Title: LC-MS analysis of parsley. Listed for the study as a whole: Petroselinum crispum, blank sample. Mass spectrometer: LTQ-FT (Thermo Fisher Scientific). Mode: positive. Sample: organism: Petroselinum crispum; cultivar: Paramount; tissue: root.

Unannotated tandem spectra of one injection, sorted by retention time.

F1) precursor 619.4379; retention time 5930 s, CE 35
Major | 389.348 / 409.303 / 447.378 / 505.487 / 561.501 / 601.460 / 602.473
Moderate | 331.292 / 373.139 / 385.377 / 386.284 / 387.453 / 388.694 / 410.425 / 424.384 / 445.470 / 485.453 / 489.500 / 506.425 / 531.322 / 545.287 / 559.529 / 560.440 / 563.502 / 574.515 / 584.542 / 587.738 / 603.362

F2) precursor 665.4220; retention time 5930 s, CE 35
Major | 552.442 / 607.633 / 608.504 / 646.507 / 647.641
Moderate | 277.180 / 291.185 / 393.293 / 459.504 / 469.569 / 533.336 / 535.560 / 536.487 / 544.642 / 548.456 / 551.445 / 563.815 / 565.923 / 591.472 / 601.755 / 603.595 / 604.549 / 606.171 / 609.495 / 619.500 / 628.982 / 629.588 / 637.435

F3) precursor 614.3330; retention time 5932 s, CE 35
Major | 597.310
Moderate | 230.975 / 415.408 / 509.332 / 539.447 / 546.777 / 553.485 / 567.588 / 568.459 / 577.583 / 578.522 / 579.745 / 595.436 / 596.364
Minor | 251.153 / 265.259 / 290.815 / 295.074 / 347.138 / 362.361 / 405.213 / 424.976 / 441.284 / 469.527 / 475.004 / 551.391 / 554.727 / 564.846

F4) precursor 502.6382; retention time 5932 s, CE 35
Major | 419.415 / 444.450 / 447.321 / 484.411 / 485.415
Moderate | 251.156 / 281.271 / 283.239 / 303.308 / 312.817 / 329.169 / 341.401 / 371.401 / 397.375 / 416.738 / 438.514 / 445.445 / 453.240 / 456.357 / 457.403 / 466.281 / 467.327 / 468.410 / 470.134 / 471.043 / 474.225 / 475.336 / 493.431

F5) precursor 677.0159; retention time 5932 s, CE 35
Major | 619.581 / 658.525 / 659.574
Moderate | 204.836 / 480.458 / 483.479 / 490.415 / 498.365 / 508.765 / 528.301 / 530.346 / 532.466 / 538.602 / 546.273 / 573.142 / 576.653 / 588.647 / 589.562 / 601.048 / 615.229 / 617.382 / 618.727 / 630.632 / 632.750 / 633.676 / 634.580 / 640.328 / 648.095

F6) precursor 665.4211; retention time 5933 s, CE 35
Major | 552.415 / 607.530 / 608.472 / 646.678 / 647.609
Moderate | 424.422 / 441.311 / 477.515 / 494.101 / 508.036 / 523.504 / 535.493 / 536.406 / 537.548 / 551.445 / 563.243 / 577.132 / 602.499 / 605.435 / 609.589 / 620.446 / 621.570 / 629.535 / 633.618 / 636.795 / 651.099
Minor | 587.679 / 628.414

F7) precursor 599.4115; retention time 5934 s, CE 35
Major | 580.671 / 581.470
Moderate | 311.353 / 353.132 / 373.302 / 409.434 / 413.337 / 431.284 / 433.192 / 439.458 / 441.372 / 455.393 / 459.235 / 500.991 / 507.374 / 531.486 / 538.335 / 539.512 / 541.554 / 549.446 / 550.403 / 553.026 / 553.651 / 554.507 / 563.492 / 567.301 / 568.512 / 582.446

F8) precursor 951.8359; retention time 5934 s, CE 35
Major | 936.045
Moderate | 431.129 / 449.292 / 457.275 / 639.400 / 663.489 / 675.293 / 683.058 / 690.609 / 697.585 / 701.575 / 779.293 / 889.898 / 919.587 / 932.872 / 933.881 / 935.184
Minor | 357.356 / 547.085 / 612.595 / 621.175 / 709.415 / 789.586 / 831.626 / 846.423 / 851.882 / 917.301 / 924.028

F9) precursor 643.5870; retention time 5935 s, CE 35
Major | 523.211 / 627.429
Moderate | 419.225 / 459.396 / 597.665 / 625.750 / 626.570
Minor | 221.009 / 265.113 / 283.278 / 301.266 / 309.269 / 424.941 / 458.758 / 517.378 / 538.065 / 559.881 / 583.480 / 585.505 / 595.248 / 598.378 / 599.486 / 609.420

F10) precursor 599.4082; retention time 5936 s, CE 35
Major | 580.478 / 581.502
Moderate | 247.258 / 273.267 / 281.233 / 295.319 / 365.296 / 423.419 / 431.389 / 437.322 / 451.435 / 457.347 / 463.263 / 467.466 / 509.548 / 517.457 / 525.498 / 531.709 / 537.787 / 539.329 / 541.581 / 549.288 / 552.573 / 553.450 / 563.482 / 566.854 / 567.648 / 582.472

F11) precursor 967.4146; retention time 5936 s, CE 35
Major | 948.876 / 949.807
Moderate | 493.956 / 507.654 / 523.309 / 530.470 / 553.546 / 587.768 / 617.100 / 635.489 / 659.753 / 663.210 / 687.015 / 710.476 / 717.619 / 727.541 / 731.493 / 756.430 / 769.450 / 896.820 / 903.806 / 913.531 / 922.700 / 930.731 / 931.688 / 935.057 / 944.933 / 950.868

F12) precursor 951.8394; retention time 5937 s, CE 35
Major | 936.034
Moderate | 311.738 / 431.206 / 496.534 / 567.396 / 609.437 / 697.669 / 701.062 / 779.724 / 870.357 / 907.774 / 919.927 / 933.144 / 933.898 / 935.106
Minor | 405.482 / 547.518 / 622.296 / 626.479 / 683.634 / 701.900 / 799.520 / 821.676 / 904.265 / 905.500 / 908.997 / 915.512 / 926.644

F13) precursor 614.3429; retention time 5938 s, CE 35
Major | 595.527 / 597.403
Moderate | 315.039 / 346.744 / 415.345 / 509.566 / 553.371 / 555.436 / 567.668 / 568.492 / 577.862 / 582.719 / 585.312 / 596.512
Minor | 221.055 / 230.910 / 232.996 / 265.286 / 384.712 / 419.262 / 423.277 / 449.441 / 476.892 / 511.586 / 539.358 / 542.542 / 554.434 / 578.700

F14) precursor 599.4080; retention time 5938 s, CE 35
Major | 581.479
Moderate | 352.367 / 353.286 / 377.301 / 389.268 / 409.298 / 411.336 / 417.487 / 431.352 / 455.383 / 467.374 / 469.268 / 481.187 / 499.822 / 500.874 / 507.360 / 509.543 / 525.514 / 527.464 / 539.145 / 541.602 / 549.489 / 553.329 / 562.760 / 567.323 / 571.511 / 580.432 / 582.356

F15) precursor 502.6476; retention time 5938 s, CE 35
Major | 456.493 / 484.454 / 485.436
Moderate | 191.119 / 253.164 / 264.165 / 268.096 / 284.287 / 291.230 / 319.325 / 320.391 / 335.263 / 390.371 / 401.799 / 414.400 / 416.670 / 419.397 / 424.222 / 426.339 / 428.113 / 439.359 / 442.359 / 443.510 / 444.448 / 445.542 / 447.391 / 467.505 / 486.503

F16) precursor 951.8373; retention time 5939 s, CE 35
Major | 936.009
Moderate | 341.269 / 431.293 / 619.616 / 679.537 / 683.429 / 697.707 / 701.555 / 765.671 / 783.441 / 880.162 / 933.410 / 934.041 / 935.331
Minor | 317.258 / 336.865 / 435.663 / 469.413 / 555.405 / 785.406 / 796.691 / 812.344 / 817.820 / 863.609 / 868.895 / 871.736 / 891.785 / 905.541

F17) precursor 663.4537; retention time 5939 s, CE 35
Major | 551.454 / 607.487 / 644.743
Moderate | 304.117 / 329.668 / 333.213 / 420.189 / 436.080 / 437.254 / 439.321 / 447.177 / 482.372 / 495.485 / 506.458 / 516.524 / 517.619 / 534.525 / 547.200 / 553.219 / 574.430 / 575.479 / 589.044 / 603.395 / 605.421 / 617.549 / 619.463 / 636.061 / 645.717

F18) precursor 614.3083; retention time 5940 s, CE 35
Major | 595.553 / 596.643 / 597.487
Moderate | 265.236 / 271.093 / 311.317 / 349.185 / 407.259 / 415.290 / 509.536 / 539.346 / 553.238 / 555.497 / 564.552 / 567.672 / 568.538 / 569.756 / 578.416 / 582.498 / 583.350
Minor | 233.242 / 249.211 / 346.976 / 366.706 / 467.503 / 471.260 / 483.369 / 577.318

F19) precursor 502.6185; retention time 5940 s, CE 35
Major | 444.478 / 474.514 / 484.431 / 485.332
Moderate | 197.114 / 245.148 / 267.109 / 281.141 / 288.995 / 319.172 / 344.284 / 358.958 / 372.213 / 391.276 / 403.326 / 404.452 / 435.287 / 438.294 / 439.398 / 445.501 / 447.489 / 453.031 / 456.437 / 458.407 / 466.220 / 467.052 / 468.370 / 470.568

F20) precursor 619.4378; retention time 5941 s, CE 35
Major | 331.300 / 389.447 / 409.334 / 410.320 / 447.430 / 505.321 / 561.578 / 584.463 / 601.433 / 602.487
Moderate | 362.306 / 369.334 / 390.429 / 427.434 / 448.544 / 450.810 / 485.804 / 500.416 / 503.603 / 543.468 / 559.512 / 560.476 / 562.668 / 574.570 / 576.787 / 583.340 / 587.395 / 589.393

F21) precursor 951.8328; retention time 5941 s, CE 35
Major | 936.925 / 938.005
Moderate | 431.331 / 432.212 / 653.725 / 697.682 / 698.762 / 702.474 / 893.813 / 934.524 / 935.588
Minor | 391.464 / 405.229 / 434.377 / 475.494 / 480.470 / 616.520 / 623.243 / 737.574 / 756.777 / 758.505 / 801.471 / 865.645 / 866.257 / 868.670 / 892.871 / 900.491 / 907.035

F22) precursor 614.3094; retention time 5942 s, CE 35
Major | 595.348 / 596.608 / 597.359
Moderate | 307.368 / 315.140 / 351.305 / 415.340 / 473.512 / 479.080 / 481.071 / 525.486 / 539.314 / 551.696 / 553.299 / 564.340 / 567.409 / 568.314 / 582.187 / 583.453
Minor | 230.895 / 349.141 / 367.123 / 375.235 / 483.482 / 512.005 / 555.335 / 578.487 / 579.572

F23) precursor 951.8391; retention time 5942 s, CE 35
Major | 936.014 / 937.071
Moderate | 431.239 / 683.317 / 697.754 / 698.806 / 701.551 / 933.984 / 935.302
Minor | 433.461 / 447.338 / 448.738 / 449.501 / 466.508 / 477.269 / 514.618 / 653.669 / 684.471 / 685.399 / 699.608 / 702.526 / 769.675 / 784.524 / 800.612 / 853.589 / 877.032 / 890.901 / 906.416

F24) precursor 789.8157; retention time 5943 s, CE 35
Major | 563.492 / 771.499
Moderate | 293.303 / 373.457 / 385.278 / 417.386 / 419.409 / 520.658 / 559.692 / 565.699 / 593.302 / 599.544 / 603.586 / 610.657 / 611.677 / 643.501 / 688.003 / 690.729 / 715.687 / 727.413 / 728.555 / 730.340 / 743.623 / 745.603 / 753.764 / 757.867 / 769.233 / 772.583

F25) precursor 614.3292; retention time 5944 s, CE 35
Major | 595.467 / 596.680 / 597.499
Moderate | 255.190 / 265.227 / 288.989 / 385.330 / 407.317 / 415.193 / 425.357 / 433.479 / 521.211 / 541.419 / 553.196 / 564.324 / 567.588 / 568.354 / 569.566 / 578.467 / 583.248
Minor | 282.231 / 287.001 / 349.146 / 383.290 / 401.698 / 539.643 / 555.499 / 581.234

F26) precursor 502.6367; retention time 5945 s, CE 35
Major | 444.485 / 484.401 / 485.370
Moderate | 238.918 / 250.149 / 269.196 / 297.225 / 310.137 / 311.945 / 314.089 / 362.424 / 383.113 / 417.369 / 431.958 / 435.245 / 439.140 / 442.374 / 443.369 / 445.394 / 447.023 / 453.204 / 456.404 / 457.491 / 467.154 / 470.287 / 471.256 / 475.489 / 488.561

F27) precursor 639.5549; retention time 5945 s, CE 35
Major | 282.341 / 390.353 / 594.696 / 622.730 / 623.579
Moderate | 247.236 / 283.306 / 370.304 / 371.380 / 373.174 / 387.030 / 388.204 / 389.400 / 391.358 / 409.048 / 527.423 / 564.521 / 581.468 / 582.607 / 595.759 / 605.531 / 609.479 / 612.661 / 613.511 / 624.605
Minor | 372.393 / 539.224 / 598.649

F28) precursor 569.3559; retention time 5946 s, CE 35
Major | 537.488
Moderate | 369.347 / 377.197 / 379.226 / 401.393 / 405.356 / 519.373 / 550.700 / 551.450
Minor | 255.238 / 263.315 / 339.355 / 343.062 / 390.250 / 391.246 / 407.105 / 409.372 / 423.299 / 439.409 / 440.310 / 509.414 / 520.478 / 523.459 / 533.414

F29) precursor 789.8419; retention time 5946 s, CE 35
Major | 563.527 / 771.537
Moderate | 371.344 / 417.286 / 435.453 / 445.800 / 497.983 / 537.695 / 546.660 / 560.580 / 565.674 / 575.155 / 593.441 / 609.680 / 611.654 / 629.574 / 643.654 / 687.628 / 700.804 / 715.000 / 727.982 / 731.598 / 743.832 / 744.758 / 745.620 / 753.815 / 767.325 / 772.680

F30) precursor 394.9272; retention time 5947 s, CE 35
Major | 337.261 / 348.316 / 376.351 / 377.418
Moderate | 123.050 / 193.112 / 201.233 / 209.191 / 223.012 / 225.286 / 251.057 / 267.183 / 283.285 / 291.228 / 293.314 / 295.223 / 307.152 / 317.305 / 319.324 / 335.377 / 336.198 / 338.283 / 351.328 / 352.871 / 359.306 / 365.018 / 366.413 / 367.398
